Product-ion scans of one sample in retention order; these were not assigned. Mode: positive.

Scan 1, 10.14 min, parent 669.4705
strong (>30%): 669.4662
medium (5-30%): 226.9499 311.2963 333.2042 389.2306 667.4559
weak (<5%): 129.9865 158.9646 311.2329 312.2983 339.2872 390.2418 622.0374 666.4706 666.5174 666.6395

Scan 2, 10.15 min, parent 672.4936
strong (>30%): 669.4672 669.9712 670.4705 672.4923
medium (5-30%): 333.2044 668.7877 670.9708
weak (<5%): 129.9865 226.9501 334.2049 335.2171 389.2253 390.2295 391.2426 668.9562 669.1186 669.3828

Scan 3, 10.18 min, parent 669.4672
strong (>30%): 669.4649
medium (5-30%): 226.9493 311.2912 603.4635 667.4526
weak (<5%): 285.2467 312.2922 333.2045 667.6428

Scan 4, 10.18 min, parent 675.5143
strong (>30%): 184.0736 675.5174
medium (5-30%): 185.0763 672.4871 673.4993
weak (<5%): 335.2218 363.2440 391.2466 535.4706 549.3165 605.3776 653.7837 661.4512

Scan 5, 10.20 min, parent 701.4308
strong (>30%): 701.4310
medium (5-30%): 146.9813 184.0723 495.4435 631.4941 698.5001 698.5671 699.5158
weak (<5%): 226.9491 311.2944 312.2975 313.3005 517.4158 518.4267 632.4971 633.5010 641.4152 642.4166 697.7982 698.1390 698.6661 698.9882

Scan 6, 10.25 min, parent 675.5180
strong (>30%): 675.5178
medium (5-30%): 184.0727 335.2195 672.3856 673.4979
weak (<5%): 129.9890 184.0376 185.0756 336.2185 341.3102 391.2451 392.2437 561.4199 672.5035 673.1173 673.3957 673.5741

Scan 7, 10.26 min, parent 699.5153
strong (>30%): 311.2932 312.2972 699.5152
medium (5-30%): 146.9813 184.0734 495.4424 517.4236 631.4930 641.4123 696.6509 697.5006 697.6558
weak (<5%): 86.0968 149.1276 158.9623 211.2043 226.9508 313.2939 359.2184 518.4189 642.4232

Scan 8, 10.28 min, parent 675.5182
strong (>30%): 675.5184
medium (5-30%): 184.0728 335.2185 391.2454 673.5009
weak (<5%): 336.2234 392.2517 535.3945 653.4377 671.9433 672.4020 672.4832 672.7985 673.1321 673.4472

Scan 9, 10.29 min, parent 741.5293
strong (>30%): 599.5040 741.5267
medium (5-30%): 335.2214 461.2878 558.4928 597.4822 600.5079 653.4775 682.4746 701.4440 739.5111
weak (<5%): 146.9779 164.0086 184.0746 475.3049 559.4836 598.4869 654.4616 675.5287 683.4879 716.8099 738.4672

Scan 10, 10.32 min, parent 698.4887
strong (>30%): 311.2943 698.4901
medium (5-30%): 146.9807 312.2956 495.4352 559.4893 696.6545
weak (<5%): 119.0862 158.9682 184.0724 226.9512 313.3010 359.2166 360.2220 496.4478 517.4240 558.4937 629.4743 641.4132 695.4820 696.4581 696.5579

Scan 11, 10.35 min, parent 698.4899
strong (>30%): 311.2937 698.4889
medium (5-30%): 146.9831 184.0695 226.9482 312.2980 341.3069 359.2196 696.6500
weak (<5%): 158.9625 313.3033 342.3084 415.2380 495.4378 517.4200 558.4930 559.4938 629.4740 630.4830 641.4269 695.4751 696.4940

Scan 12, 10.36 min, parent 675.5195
strong (>30%): 184.0722 673.5013 675.5165
medium (5-30%): 333.2072 335.2151 391.2499 671.9412 672.4788 672.7946 673.1299 673.7880
weak (<5%): 265.9636 389.2272

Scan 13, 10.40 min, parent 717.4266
strong (>30%): 497.2798 717.4291
medium (5-30%): 164.9221 184.0718 226.9491 232.9038 441.2239 498.2834 573.4969 714.4935 715.5082 715.5570
weak (<5%): 151.1080 193.1568 499.2897 660.3649 661.3607

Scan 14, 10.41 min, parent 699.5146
strong (>30%): 311.2942 699.5172
medium (5-30%): 184.0726 226.9504 312.2967 359.2177 696.6509 697.4935 697.6558
weak (<5%): 146.9810 158.9638 313.2979 341.3061 415.2432 495.4385 517.4236 561.4948 629.4744 641.4123 642.4114 696.7984 697.1354

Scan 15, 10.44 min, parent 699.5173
strong (>30%): 699.5172
medium (5-30%): 184.0720 311.2943 359.2195
weak (<5%): 146.9832 158.9626 226.9496 312.3007 341.3052 342.3065 360.2197 415.2396 416.2525 576.4907 629.4823 696.6508 696.7911 697.1316 697.3613 697.4866 697.5349 697.6534

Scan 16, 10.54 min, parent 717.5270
strong (>30%): 717.5275
medium (5-30%): 184.0739 335.2172 461.2850 629.4803
weak (<5%): 232.9113 383.3123 462.2950 573.5007 574.4888 714.4908

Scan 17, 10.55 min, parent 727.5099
strong (>30%): 727.5104
medium (5-30%): 146.9814 184.0729 521.4600 543.4420 667.4298 668.4431 725.5367
weak (<5%): 544.4489 724.4844

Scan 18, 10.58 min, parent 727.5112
strong (>30%): 184.0730 727.5119
medium (5-30%): 146.9826 521.4626 543.4374 544.4518 587.5013 667.4349 668.4295
weak (<5%): 725.5087

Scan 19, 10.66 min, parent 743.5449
strong (>30%): 741.5255 743.5459
medium (5-30%): 265.9646 333.2038 335.2183 409.3354 461.2892 539.4448 655.4856 670.4120
weak (<5%): 226.9498 558.4630 653.4766 682.4927 701.4327 741.1741 741.5997

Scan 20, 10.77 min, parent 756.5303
strong (>30%): 756.5287
medium (5-30%): 184.0732 226.9516 754.4858
weak (<5%): 146.9797 216.9240 570.4532 694.4461 753.5262

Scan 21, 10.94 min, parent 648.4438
strong (>30%): 648.4442
medium (5-30%): 560.5033
weak (<5%): 129.9874 226.9519 645.9358

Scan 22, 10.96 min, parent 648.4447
strong (>30%): 648.4418
weak (<5%): 560.5029 645.4385 645.6803 645.9243

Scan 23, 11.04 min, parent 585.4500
strong (>30%): 585.4481
medium (5-30%): 158.9642 199.1693 226.9510 255.2289 583.4306
weak (<5%): 90.9753 529.4039

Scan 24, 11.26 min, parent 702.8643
strong (>30%): 184.0723 226.9508
medium (5-30%): 158.9632 294.9435 362.9255 430.9144 631.4127 632.4163 700.5805
weak (<5%): 90.9783 700.5476

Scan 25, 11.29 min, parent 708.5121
strong (>30%): 495.2658 551.3285 607.3918 608.3966 663.4547 664.4570
medium (5-30%): 184.0720 439.1899 496.2738 552.3303 553.3326 609.3975
weak (<5%): 197.9769 226.9481 265.9697 311.2879 440.2057 497.2746 608.3300

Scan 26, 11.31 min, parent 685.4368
strong (>30%): 685.4366

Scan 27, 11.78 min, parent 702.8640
strong (>30%): 226.9504
medium (5-30%): 90.9773 158.9638 184.0710 265.9603 294.9383 362.9240
weak (<5%): 227.9506 430.9066

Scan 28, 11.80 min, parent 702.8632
strong (>30%): 158.9646 226.9505
medium (5-30%): 184.0725 294.9376 362.9252 430.9145
weak (<5%): 90.9767 227.9524 265.9600

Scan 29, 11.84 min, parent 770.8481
strong (>30%): 226.9512
medium (5-30%): 120.9667 158.9640 164.0057 265.9634 294.9395 362.9266 430.9139 626.5197 727.4644 728.4705
weak (<5%): 133.1047 145.9947 227.9542 228.9562 385.2664 487.2343 498.9003 629.4814

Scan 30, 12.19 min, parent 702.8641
strong (>30%): 184.0727 226.9505
medium (5-30%): 90.9781 158.9638 294.9388 362.9243 430.9123
weak (<5%): 124.9986 146.9816 185.0762 227.9545 228.9546 363.9317 495.4409 498.9045 517.4247 700.4948

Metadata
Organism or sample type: Mus musculus
Acquired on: impact
Preparation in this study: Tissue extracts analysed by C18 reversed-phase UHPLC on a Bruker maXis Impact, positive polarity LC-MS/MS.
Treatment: Candida colonization
Method: C18 RP-UHPLC positive maXis Impact
Material: cervix
Keywords: SEED Grants, Mouse, Metabolomics, Vaginal Microbiome
